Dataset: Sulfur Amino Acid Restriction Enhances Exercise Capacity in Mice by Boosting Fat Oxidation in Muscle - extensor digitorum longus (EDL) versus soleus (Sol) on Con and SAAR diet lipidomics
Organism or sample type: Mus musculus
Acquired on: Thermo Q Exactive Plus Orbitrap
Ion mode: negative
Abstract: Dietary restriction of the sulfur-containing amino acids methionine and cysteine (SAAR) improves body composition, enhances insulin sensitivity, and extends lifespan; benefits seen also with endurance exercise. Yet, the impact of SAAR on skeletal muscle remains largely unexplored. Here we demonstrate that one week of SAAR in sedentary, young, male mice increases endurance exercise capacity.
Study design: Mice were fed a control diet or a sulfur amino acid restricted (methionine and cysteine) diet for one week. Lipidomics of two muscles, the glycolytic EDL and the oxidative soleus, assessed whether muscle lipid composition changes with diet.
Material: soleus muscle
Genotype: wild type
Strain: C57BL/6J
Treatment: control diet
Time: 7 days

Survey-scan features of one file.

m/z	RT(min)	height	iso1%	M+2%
492.254	5.89	6.6e4	-	-
725.361	5.89	3.3e4	-	-
528.230	5.89	2.7e4	-	-
477.198	5.89	2.5e4	-	-
578.291	5.89	2.4e4	-	-
235.979	5.92	2.8e4	-	-
273.098	5.92	2.3e4	-	-
471.224	5.94	2.8e4	-	-
476.259	5.97	2.8e4	-	-
499.255	5.97	2.4e4	-	-
309.134	5.97	2.3e4	-	-
329.140	5.99	4.5e4	-	-
529.224	5.99	2.8e4	-	-
551.308	5.99	2.3e4	-	-
467.206	5.99	1.9e4	-	-
480.209	6.02	3.4e4	-	-
403.018	6.04	1.0e5	-	-
453.190	6.04	9.9e4	24	34
637.345	6.04	3.7e4	-	-
413.155	6.04	3.4e4	-	-
589.287	6.04	2.8e4	-	-
711.380	6.04	2.7e4	-	-
579.268	6.04	2.4e4	-	-
485.276	6.04	2.4e4	-	-
405.015	6.07	9.8e4	-	-
287.129	6.07	2.8e4	-	-
407.012	6.07	2.8e4	-	-
564.276	6.07	2.4e4	-	-
255.104	6.07	2.3e4	-	-
475.255	6.09	1.2e5	-	-
511.232	6.09	3.3e4	-	-
523.240	6.09	3.0e4	-	-
640.284	6.09	3.0e4	-	-
515.250	6.09	2.7e4	-	-
537.256	6.11	5.6e4	-	-
463.220	6.11	5.6e4	-	-
584.257	6.11	4.1e4	-	-
230.986	6.11	3.9e4	-	-
538.250	6.11	3.0e4	-	-
212.138	6.11	2.7e4	-	-
547.312	6.11	2.6e4	-	-
531.245	6.11	2.5e4	-	-
465.190	6.11	2.4e4	-	-
353.161	6.11	2.4e4	-	-
447.224	6.14	1.4e5	20	-
298.943	6.14	1.1e5	-	-
319.879	6.14	6.1e4	-	-
600.252	6.14	5.0e4	-	-
611.293	6.14	4.4e4	-	-
573.233	6.14	4.2e4	-	-
539.228	6.14	4.1e4	-	-
529.264	6.14	3.7e4	-	-
395.148	6.14	3.5e4	-	-
557.238	6.14	2.9e4	-	-
536.024	6.14	2.8e4	-	-
473.987	6.16	1.0e5	-	-
475.984	6.16	9.8e4	-	-
221.082	6.16	8.1e4	-	-
355.856	6.16	6.2e4	-	-
519.245	6.16	4.8e4	-	-
477.981	6.16	3.3e4	-	-
561.256	6.16	2.4e4	-	-
765.332	6.19	8.1e4	32	39
877.430	6.19	7.4e4	43	-
499.196	6.19	6.6e4	-	-
834.530	6.19	5.4e4	-	-
425.219	6.19	3.7e4	-	-
483.201	6.19	3.6e4	-	-
803.393	6.21	1.8e5	43	-
691.296	6.21	1.7e5	34	39
718.315	6.21	1.4e5	39	-
526.215	6.21	5.8e4	-	-
792.352	6.21	5.5e4	-	-
345.229	6.21	4.9e4	-	-
510.219	6.21	4.5e4	-	-
709.366	6.21	4.2e4	-	-
283.119	6.21	4.2e4	-	-
553.876	6.24	1.3e5	-	-
663.286	6.24	4.4e4	-	-
741.265	6.24	4.1e4	-	-
566.246	6.24	3.3e4	-	-
695.276	6.24	3.1e4	-	-
658.293	6.24	2.6e4	-	-
295.119	6.24	2.4e4	-	-
297.171	6.26	1.8e5	16	-
541.243	6.26	3.3e4	-	-
321.876	6.26	3.2e4	-	-
553.250	6.26	3.2e4	-	-
783.403	6.26	2.7e4	-	-
387.239	6.26	2.7e4	-	-
261.150	6.26	2.5e4	-	-
477.214	6.28	1.1e5	-	-
411.179	6.28	4.7e4	-	-
559.276	6.28	3.3e4	-	-
668.086	6.28	3.1e4	-	-
670.084	6.28	3.0e4	-	-
787.398	6.31	1.3e5	39	-
490.018	6.31	1.2e5	-	-
492.015	6.31	1.1e5	-	-
635.330	6.31	6.1e4	-	-
861.435	6.31	5.2e4	-	-
711.345	6.31	4.4e4	-	-
667.228	6.31	3.6e4	-	-
597.273	6.31	3.2e4	-	-
218.877	6.31	2.7e4	-	-
425.159	6.33	6.1e4	-	-
749.338	6.33	5.4e4	-	-
357.853	6.33	5.0e4	-	-
621.239	6.33	5.0e4	-	-
624.291	6.33	4.5e4	-	-
563.308	6.33	4.2e4	-	-
835.534	6.33	2.7e4	-	-
693.370	6.33	2.5e4	-	-
491.287	6.33	2.5e4	-	-
628.283	6.36	1.7e5	34	-
601.265	6.36	1.4e5	28	-
702.320	6.36	1.2e5	31	-
567.302	6.36	5.2e4	-	-
776.356	6.36	4.6e4	-	-
845.439	6.36	3.4e4	-	-
247.171	6.36	3.0e4	-	-
609.315	6.36	2.9e4	-	-
682.335	6.36	2.8e4	-	-
499.256	6.36	2.7e4	-	-
373.187	6.38	1.7e5	19	-
461.204	6.38	1.3e5	-	-
675.302	6.38	1.1e5	27	41
697.366	6.38	1.0e5	-	-
286.145	6.38	7.2e4	-	-
545.260	6.38	3.8e4	-	-
663.325	6.38	3.5e4	-	-
698.326	6.38	3.3e4	-	-
511.276	6.41	6.7e4	-	-
771.403	6.41	6.2e4	-	-
427.235	6.41	6.1e4	-	-
507.282	6.41	3.7e4	-	-
603.302	6.41	3.5e4	-	-
589.288	6.41	3.2e4	-	-
573.292	6.41	3.2e4	-	-
559.313	6.41	3.2e4	-	-
619.297	6.41	2.9e4	-	-
633.314	6.41	2.8e4	-	-
317.197	6.41	2.8e4	-	-
693.336	6.41	2.7e4	-	-
597.314	6.41	2.6e4	-	-
551.272	6.43	1.9e5	28	-
506.013	6.43	7.7e4	-	-
531.281	6.43	7.6e4	-	-
479.215	6.43	7.2e4	-	-
265.108	6.43	5.2e4	-	-
659.308	6.43	4.4e4	-	-
545.297	6.43	4.0e4	-	-
503.287	6.43	3.8e4	-	-
619.335	6.43	3.7e4	-	-
529.302	6.43	3.4e4	-	-
547.311	6.43	2.7e4	-	-
622.317	6.43	2.5e4	-	-
554.246	6.45	1.7e5	-	-
527.227	6.45	1.7e5	23	29
623.330	6.45	1.5e5	37	-
323.150	6.45	8.0e4	-	-
383.172	6.45	6.5e4	-	-
508.010	6.45	6.1e4	-	-
523.276	6.45	5.6e4	-	-
273.171	6.45	5.5e4	-	-
603.261	6.45	5.2e4	-	-
351.182	6.45	4.2e4	-	-
536.280	6.45	3.5e4	-	-
254.177	6.45	3.4e4	-	-
697.329	6.45	3.0e4	-	-
642.299	6.45	2.9e4	-	-
361.142	6.45	2.5e4	-	-
437.240	6.48	6.9e4	-	-
698.369	6.48	4.6e4	-	-
473.217	6.48	3.8e4	-	-
550.252	6.48	3.6e4	-	-
760.363	6.48	3.5e4	-	-
677.340	6.48	3.4e4	-	-
367.177	6.48	3.2e4	-	-
485.240	6.48	3.1e4	-	-
313.130	6.48	2.7e4	-	-
331.177	6.48	2.5e4	-	-
543.281	6.48	2.5e4	-	-
549.292	6.50	1.6e5	36	-
549.256	6.50	1.0e5	-	-
917.461	6.50	5.2e4	-	-
518.013	6.50	4.1e4	-	-
477.270	6.50	3.8e4	-	-
381.192	6.50	3.6e4	-	-
485.276	6.50	3.3e4	-	-
215.165	6.53	1.5e5	-	-
843.425	6.53	9.0e4	43	-
793.383	6.53	7.4e4	51	-
686.325	6.53	5.2e4	-	-
520.010	6.53	3.9e4	-	-
495.282	6.53	3.6e4	-	-
647.330	6.53	3.3e4	-	-
512.236	6.53	3.0e4	-	-
461.277	6.53	2.3e4	-	-
313.203	6.55	9.5e4	-	-
287.187	6.55	6.2e4	-	-
681.370	6.55	4.6e4	-	-
449.241	6.55	3.6e4	-	-
433.246	6.55	3.5e4	-	-
641.297	6.55	3.2e4	-	-
754.396	6.55	3.1e4	-	-
509.217	6.55	2.8e4	-	-
769.388	6.58	1.2e5	41	-
275.166	6.58	7.9e4	-	-
417.192	6.58	6.2e4	-	-
511.233	6.58	4.1e4	-	-
596.294	6.58	3.5e4	-	-
661.345	6.58	2.8e4	-	-
270.180	6.58	2.7e4	-	-
453.169	6.60	1.5e5	26	33
533.297	6.60	8.1e4	-	-
355.213	6.60	7.2e4	-	-
605.319	6.60	7.1e4	-	-
585.270	6.60	5.1e4	-	-
755.371	6.60	4.9e4	54	-
515.287	6.60	4.4e4	-	-
587.307	6.60	4.2e4	-	-
368.977	6.60	4.2e4	-	-
805.364	6.60	4.0e4	-	-
285.126	6.60	4.0e4	-	-
409.224	6.60	3.7e4	-	-
700.305	6.60	3.7e4	-	-
670.331	6.60	2.9e4	-	-
315.182	6.63	1.0e5	-	-
758.347	6.63	8.3e4	-	-
612.289	6.63	7.3e4	-	-
411.239	6.63	6.9e4	-	-
273.063	6.63	6.2e4	-	-
607.334	6.63	6.1e4	-	-
827.429	6.63	4.8e4	-	-
668.315	6.63	4.5e4	-	-
443.266	6.63	3.9e4	-	-
663.360	6.63	3.9e4	-	-
373.224	6.63	3.5e4	-	-
291.124	6.63	3.2e4	-	-
355.196	6.63	3.0e4	-	-
557.298	6.63	2.6e4	-	-
491.288	6.63	2.6e4	-	-
652.321	6.63	2.4e4	-	-
325.166	6.65	1.4e5	20	24
731.327	6.65	6.4e4	-	-
538.251	6.65	4.4e4	-	-
305.140	6.65	4.4e4	-	-
673.285	6.65	4.4e4	-	-
297.048	6.65	4.0e4	-	-
594.278	6.65	3.9e4	-	-
591.339	6.65	3.5e4	-	-
308.159	6.65	3.2e4	-	-
480.210	6.65	3.1e4	-	-
217.145	6.65	2.8e4	-	-
536.236	6.65	2.7e4	-	-
592.305	6.65	2.7e4	-	-
739.376	6.65	2.6e4	-	-
453.250	6.65	2.5e4	-	-
269.176	6.68	1.7e5	-	-
695.351	6.68	1.4e5	34	-
251.129	6.68	1.1e5	-	-
453.190	6.68	6.2e4	-	-
742.352	6.68	3.9e4	-	-
213.016	6.68	3.6e4	-	-
816.388	6.68	2.8e4	-	-
571.313	6.68	2.6e4	-	-
753.393	6.70	7.6e4	-	-
381.229	6.70	6.4e4	-	-
457.281	6.70	4.7e4	-	-
499.292	6.70	3.4e4	-	-
759.351	6.70	3.1e4	-	-
681.335	6.73	1.2e5	36	-
591.303	6.73	8.8e4	-	-
623.293	6.73	8.2e4	-	-
657.291	6.73	6.9e4	39	-
601.324	6.73	6.8e4	-	-
329.197	6.73	6.3e4	-	-
665.340	6.73	5.3e4	-	-
737.397	6.73	3.6e4	-	-
497.218	6.73	3.2e4	-	-
513.307	6.73	3.0e4	-	-
469.245	6.73	2.9e4	-	-
385.189	6.73	2.8e4	-	-
201.077	6.73	2.7e4	-	-
222.843	6.73	2.4e4	-	-
439.234	6.73	2.4e4	-	-
349.203	6.75	1.3e5	21	-
270.208	6.75	9.7e4	-	-
453.206	6.75	9.7e4	33	34
684.310	6.75	9.5e4	32	-
295.192	6.75	7.1e4	-	-
311.187	6.75	6.7e4	-	-
626.268	6.75	6.1e4	-	-
365.197	6.75	5.9e4	-	-
575.308	6.75	5.1e4	-	-
425.255	6.75	3.7e4	-	-
715.332	6.75	2.8e4	-	-
737.359	6.75	2.6e4	-	-
735.381	6.75	2.3e4	-	-
369.192	6.77	1.6e5	20	-
345.147	6.77	7.9e4	-	-
599.248	6.77	6.7e4	-	-
219.176	6.77	6.2e4	-	-
463.234	6.77	5.8e4	-	-
578.071	6.77	4.7e4	-	-
580.068	6.77	3.1e4	-	-
296.223	6.80	1.0e5	-	-
679.356	6.80	8.5e4	39	-
329.140	6.80	5.7e4	-	-
309.135	6.80	3.6e4	-	-
421.246	6.80	3.0e4	-	-
359.244	6.80	2.8e4	-	-
301.130	6.80	2.7e4	-	-
445.281	6.80	2.5e4	-	-
277.181	6.82	1.3e5	-	-
621.314	6.82	1.1e5	38	-
244.164	6.82	9.4e4	-	-
369.229	6.82	7.3e4	-	-
279.126	6.82	6.8e4	-	-
343.045	6.82	5.8e4	-	-
539.229	6.82	5.5e4	-	-
285.063	6.82	4.9e4	-	-
472.009	6.82	4.7e4	-	-
470.013	6.82	4.5e4	-	-
494.049	6.82	4.2e4	-	-
412.014	6.82	3.9e4	-	-
211.036	6.82	3.8e4	-	-
471.297	6.82	3.5e4	-	-
303.031	6.82	3.3e4	-	-
487.292	6.82	2.7e4	-	-
271.171	6.82	2.6e4	-	-
229.181	6.85	1.4e5	-	-
387.240	6.85	4.5e4	-	-
439.271	6.85	4.3e4	-	-
589.324	6.85	4.2e4	-	-
649.345	6.85	4.0e4	-	-
391.175	6.85	3.7e4	-	-
373.046	6.85	3.4e4	-	-
379.213	6.85	2.9e4	-	-
404.105	6.85	2.8e4	-	-
497.276	6.85	2.6e4	-	-
275.129	6.85	2.4e4	-	-
301.202	6.87	1.5e5	19	-
351.218	6.87	1.3e5	-	-
311.151	6.87	1.2e5	-	-
385.260	6.87	6.0e4	-	-
341.985	6.87	5.2e4	-	-
427.270	6.87	4.8e4	-	-
517.302	6.87	4.0e4	-	-
496.046	6.87	3.7e4	-	-
469.281	6.87	3.6e4	-	-
207.066	6.87	2.3e4	-	-
359.187	6.90	1.8e5	23	-
223.171	6.90	1.2e5	-	-
221.119	6.90	1.0e5	-	-
315.218	6.90	1.0e5	-	-
247.171	6.90	6.2e4	-	-
363.182	6.90	4.4e4	-	-
365.234	6.90	3.9e4	-	-
513.270	6.90	3.2e4	-	-
278.148	6.90	3.2e4	-	-
659.326	6.90	3.1e4	-	-
242.148	6.90	3.1e4	-	-
231.176	6.90	3.1e4	-	-
543.318	6.90	2.8e4	-	-
809.419	6.90	2.6e4	-	-
459.297	6.90	2.5e4	-	-
339.182	6.92	1.7e5	20	-
297.207	6.92	1.4e5	18	-
353.233	6.92	6.9e4	-	-
583.254	6.92	5.7e4	-	-
235.122	6.92	5.4e4	-	-
361.166	6.92	3.7e4	-	-
520.028	6.92	3.7e4	-	-
415.271	6.92	3.6e4	-	-
352.212	6.92	3.0e4	-	-
663.324	6.92	2.7e4	-	-
628.068	6.92	2.3e4	-	-
325.202	6.94	1.3e5	-	-
422.328	6.94	7.8e4	-	-
610.273	6.94	6.6e4	-	-
401.255	6.94	3.9e4	-	-
497.312	6.94	3.5e4	-	-
483.296	6.94	3.3e4	-	-
332.196	6.94	2.4e4	-	-
251.166	6.97	1.5e5	-	-
501.206	6.97	1.3e5	39	36
553.876	6.97	1.1e5	-	-
519.260	6.97	7.3e4	-	-
775.372	6.97	7.3e4	65	-
247.134	6.97	7.0e4	-	-
367.249	6.97	6.7e4	-	-
535.293	6.97	4.3e4	-	-
315.161	6.97	4.1e4	-	-
626.071	6.97	3.1e4	-	-
453.286	6.97	3.1e4	-	-
333.171	6.97	3.0e4	-	-
459.033	6.97	2.6e4	-	-
343.213	6.99	1.3e5	-	-
